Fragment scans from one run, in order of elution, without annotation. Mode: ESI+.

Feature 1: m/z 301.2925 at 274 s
240.231=1000
241.236=229
258.250=98
261.121=74
126.134=60
226.887=60
248.009=57
257.988=57
273.876=55
285.290=55
146.910=52
167.880=52
183.161=52
219.165=52

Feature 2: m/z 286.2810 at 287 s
268.264=1000
163.146=546
173.151=523
228.204=523
283.267=500
284.258=500
135.112=477
269.273=477
270.285=477
103.073=455
145.117=455
196.987=455
209.873=455
212.045=455

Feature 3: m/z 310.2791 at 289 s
248.005=1000
193.924=822
200.924=822
308.234=822
249.040=786
269.861=786
271.264=786
135.080=750
294.100=750
105.068=715
258.861=715
272.030=715
215.995=679
289.041=679

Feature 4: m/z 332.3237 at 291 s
149.061=1000
270.276=666
150.064=409
201.040=394
265.891=379
176.964=348
233.049=348
313.207=318
308.891=303
313.907=288

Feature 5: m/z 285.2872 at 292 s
109.101=1000
212.937=641
215.204=641
110.894=513
259.078=513
117.085=487
187.170=487

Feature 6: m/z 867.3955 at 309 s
453.165=1000
454.170=329
455.166=183
456.167=76
605.214=32
230.039=31
263.128=24
453.264=22

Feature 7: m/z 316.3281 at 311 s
149.060=1000
119.021=301
106.090=265
243.046=265
269.077=253
273.308=241
264.117=229
307.959=229

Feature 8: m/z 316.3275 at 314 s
149.060=1000
204.997=384
125.064=356
150.061=329
106.083=302
267.849=288
161.095=274
100.970=260
123.966=260
177.091=260
314.303=219

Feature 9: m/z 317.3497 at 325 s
149.094=1000
253.097=867
141.958=822
149.061=622
151.096=489
298.308=489
214.172=466
199.066=445
141.158=422
236.198=422
296.971=422
299.315=422

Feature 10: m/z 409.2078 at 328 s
312.051=1000
162.937=955
192.106=955
191.118=909
234.007=909
275.897=909
133.093=864
239.885=864
385.830=864
407.136=773

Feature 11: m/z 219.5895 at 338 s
199.070=1000
193.067=520
160.986=344
184.063=230
208.074=214
176.971=175
200.068=159
168.039=136
217.105=123
202.073=114
159.970=110
218.083=110
217.079=104
191.106=101

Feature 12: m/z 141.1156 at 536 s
141.114=1000
112.086=228
100.115=64
116.973=64
98.070=61
113.091=58
98.033=53
99.073=53

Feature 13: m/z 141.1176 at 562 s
141.114=1000
112.086=344
113.090=174
116.976=64
115.961=62
126.968=59
124.037=56
98.069=53
139.126=53

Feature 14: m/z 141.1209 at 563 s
112.087=1000
103.995=125
113.092=125
123.067=113
118.965=101

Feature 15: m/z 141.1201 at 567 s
112.086=1000
100.109=212
99.063=203
98.068=195
121.956=178
126.966=170

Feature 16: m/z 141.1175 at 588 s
112.087=1000
111.914=201
113.086=201
98.066=179
85.070=164

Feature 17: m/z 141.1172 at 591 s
141.113=1000
112.086=496
98.074=104
113.088=82
115.960=61
112.050=56
103.111=46

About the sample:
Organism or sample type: Homo sapiens
Instrument: maXis
Material: skin swab
Title: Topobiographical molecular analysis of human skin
